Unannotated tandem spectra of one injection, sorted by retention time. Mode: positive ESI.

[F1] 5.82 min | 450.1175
96.0522 [95]
110.0562 [160]
120.0511 [115]
122.0669 [366]
140.0771 [999]
148.0815 [113]
150.0608 [217]
152.0768 [559]
167.0876 [100]
171.9335 [126]
173.9313 [102]
311.0183 [110]
417.9359 [204]
419.9351 [307]

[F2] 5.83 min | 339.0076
94.0265 [816]
159.0506 [289]
172.0586 [337]
202.0559 [999]
217.0789 [701]
229.1136 [622]
240.9734 [264]
250.9753 [673]
251.8414 [407]
252.9731 [650]
260.0842 [600]
280.9681 [331]
321.9744 [484]
323.9722 [465]

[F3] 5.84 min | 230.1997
96.0783 [994]
222.1799 [905]
224.1948 [999]

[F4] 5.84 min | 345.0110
94.0263 [999]
122.0677 [86]
163.0682 [304]
163.0932 [65]
175.0931 [65]
177.0835 [54]
223.8466 [54]
239.1188 [197]
245.1082 [99]
249.8432 [120]
251.8412 [302]
253.8391 [161]
262.1344 [54]
315.1695 [55]

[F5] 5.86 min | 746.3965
110.0697 [83]
162.1001 [63]
183.1465 [70]
211.1411 [85]
252.1308 [64]
264.1418 [71]
269.1572 [68]
292.1367 [116]
361.1938 [283]
389.1882 [365]
390.1910 [78]
571.3286 [68]
718.3956 [84]
746.3895 [999]

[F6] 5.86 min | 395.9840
86.0950 [387]
111.0897 [60]
128.1161 [269]
129.1001 [40]
145.1423 [999]
146.1449 [66]
251.8442 [68]
393.9818 [333]
395.9795 [838]

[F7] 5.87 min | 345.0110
94.0274 [999]
95.0309 [56]
122.0691 [80]
163.0700 [575]
163.0941 [49]
175.0948 [58]
177.0854 [117]
239.1213 [390]
245.1111 [102]
249.8459 [113]
251.8437 [295]
253.8418 [142]
262.1372 [48]
315.1731 [126]

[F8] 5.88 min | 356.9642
120.0533 [341]
135.0636 [144]
137.0801 [170]
146.0627 [407]
162.0750 [277]
173.9346 [160]
222.0287 [669]
223.0282 [709]
249.8460 [487]
251.8441 [999]
253.8419 [552]
266.8723 [184]
268.8703 [404]
270.8683 [223]

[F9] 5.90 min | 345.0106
94.0281 [999]
95.0313 [52]
122.0707 [68]
163.0713 [555]
163.0965 [58]
173.9366 [54]
177.0869 [89]
239.1234 [373]
245.1132 [94]
249.8478 [116]
251.8461 [287]
253.8444 [139]
262.1388 [54]
315.1755 [96]

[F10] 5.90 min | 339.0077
94.0283 [329]
171.9379 [255]
173.9359 [227]
202.0594 [350]
217.0828 [232]
229.1178 [230]
250.9793 [227]
251.8467 [200]
252.9781 [201]
253.8444 [150]
260.0889 [174]
321.9795 [180]
323.9789 [140]
339.0069 [999]

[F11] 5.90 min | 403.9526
94.0645 [220]
111.0906 [66]
124.0857 [86]
136.0856 [999]
137.0884 [66]
153.1121 [345]
401.9537 [102]
403.9516 [260]

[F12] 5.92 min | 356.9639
120.0550 [276]
135.0658 [110]
146.0640 [423]
150.0767 [106]
160.0614 [137]
162.0764 [226]
222.0311 [886]
223.0301 [917]
249.8484 [500]
251.8465 [999]
253.8446 [500]
266.8752 [207]
268.8730 [402]
270.8713 [208]

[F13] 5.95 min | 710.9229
120.0551 [197]
137.0814 [451]
162.0763 [183]
245.0895 [124]
324.0078 [435]
326.0059 [332]
398.0346 [212]
400.0334 [158]
415.0614 [274]
417.0594 [222]
443.0563 [533]
445.0543 [404]
708.9254 [305]
710.9233 [999]

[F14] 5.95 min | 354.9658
120.0549 [271]
137.0814 [97]
146.0641 [405]
150.0766 [105]
160.0616 [134]
162.0767 [224]
222.0313 [918]
223.0303 [800]
249.8487 [526]
251.8467 [999]
253.8449 [369]
266.8755 [199]
268.8733 [376]
270.8714 [143]

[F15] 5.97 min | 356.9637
120.0550 [336]
137.0815 [106]
146.0642 [464]
150.0766 [130]
160.0617 [142]
162.0767 [265]
222.0312 [771]
223.0303 [786]
249.8489 [509]
251.8468 [999]
253.8448 [490]
266.8754 [182]
268.8732 [356]
270.8713 [188]

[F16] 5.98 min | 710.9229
120.0549 [214]
137.0814 [469]
162.0764 [199]
245.0895 [140]
324.0079 [450]
326.0059 [344]
398.0346 [199]
400.0336 [164]
415.0617 [290]
417.0597 [220]
443.0563 [532]
445.0543 [419]
708.9252 [312]
710.9236 [999]

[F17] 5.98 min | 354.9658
120.0550 [276]
137.0813 [99]
146.0640 [395]
150.0767 [105]
160.0616 [115]
162.0766 [241]
222.0312 [947]
223.0302 [794]
249.8487 [522]
251.8466 [999]
253.8447 [369]
266.8751 [217]
268.8733 [402]
270.8713 [142]

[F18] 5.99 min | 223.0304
223.1914 [999]

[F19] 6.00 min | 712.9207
120.0552 [329]
137.0815 [668]
162.0768 [256]
245.0903 [174]
324.0085 [461]
326.0065 [563]
398.0354 [207]
400.0341 [264]
415.0622 [293]
417.0603 [354]
443.0572 [518]
445.0553 [639]
710.9238 [914]
712.9220 [999]

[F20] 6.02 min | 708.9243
120.0550 [336]
137.0815 [798]
162.0765 [368]
294.9816 [286]
324.0077 [875]
326.0065 [426]
398.0353 [339]
415.0612 [624]
417.0600 [264]
431.0569 [524]
433.0544 [228]
443.0565 [999]
445.0547 [453]
708.9262 [964]

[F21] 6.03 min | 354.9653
120.0549 [155]
137.0810 [96]
146.0642 [197]
150.0767 [182]
162.0764 [143]
216.0316 [164]
217.0303 [155]
222.0311 [484]
223.0303 [420]
249.8488 [528]
251.8466 [999]
253.8448 [353]
266.8752 [128]
268.8732 [208]

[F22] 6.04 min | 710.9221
120.0549 [164]
137.0815 [442]
162.0767 [170]
324.0084 [370]
326.0068 [318]
398.0352 [135]
415.0622 [218]
417.0596 [176]
431.0564 [245]
433.0545 [205]
443.0569 [372]
445.0546 [307]
708.9255 [292]
710.9233 [999]

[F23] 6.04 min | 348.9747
94.0284 [177]
121.0627 [258]
146.0705 [191]
171.9384 [900]
173.9360 [999]
199.0969 [231]
217.1189 [208]
229.1187 [556]
241.1187 [500]
249.8491 [344]
251.8467 [742]
253.8450 [303]
254.9958 [159]
258.1449 [211]

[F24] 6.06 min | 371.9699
135.0660 [109]
138.0653 [108]
171.9384 [140]
180.0874 [75]
223.8520 [98]
231.0367 [140]
232.0361 [140]
237.0367 [140]
238.0357 [184]
249.8488 [490]
251.8468 [999]
253.8451 [428]
268.8736 [103]
371.9695 [151]

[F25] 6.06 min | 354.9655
120.0552 [108]
137.0818 [86]
146.0642 [138]
150.0767 [212]
162.0765 [118]
216.0316 [195]
217.0306 [154]
222.0312 [377]
223.0305 [323]
223.8520 [106]
249.8489 [474]
251.8467 [999]
253.8448 [354]
268.8733 [155]

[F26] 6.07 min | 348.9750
115.0624 [196]
121.0627 [351]
146.0703 [182]
171.9381 [816]
173.9363 [999]
175.0969 [212]
199.0972 [191]
217.1188 [263]
229.1189 [538]
241.1187 [565]
249.8488 [392]
251.8471 [788]
253.8452 [365]
258.1450 [230]

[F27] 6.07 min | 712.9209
120.0545 [187]
137.0814 [398]
150.0768 [134]
162.0766 [162]
324.0088 [272]
326.0064 [330]
415.0616 [195]
417.0599 [218]
431.0564 [264]
433.0547 [316]
443.0569 [333]
445.0549 [350]
710.9235 [923]
712.9221 [999]

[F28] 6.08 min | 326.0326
94.0284 [999]
134.0703 [76]
146.0711 [74]
173.9366 [69]
175.0974 [73]
187.0969 [130]
202.0841 [93]
217.1189 [134]
229.1190 [387]
249.8486 [105]
251.8471 [200]
253.8449 [108]
258.1453 [157]
324.0085 [141]

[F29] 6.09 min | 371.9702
110.0709 [89]
171.9384 [295]
173.9363 [159]
223.8521 [92]
231.0368 [90]
237.0372 [89]
238.0365 [128]
249.8490 [779]
251.8472 [999]
253.8451 [324]
268.8737 [89]
286.1703 [116]
300.1687 [96]
371.9702 [121]

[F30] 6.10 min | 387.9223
80.0492 [82]
96.0553 [999]
110.0710 [131]
122.0706 [512]
138.0656 [210]
139.0971 [89]
249.8492 [87]
251.8468 [160]
253.8447 [88]
292.8733 [61]
328.8915 [57]
330.8892 [99]
385.9242 [232]
387.9224 [784]

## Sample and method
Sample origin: Stylissa (sponge)
Material: frozen sponge tissue
Method: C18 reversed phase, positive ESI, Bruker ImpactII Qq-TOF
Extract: dichloromethane-methanol (1:1)
Setting: Guam
Data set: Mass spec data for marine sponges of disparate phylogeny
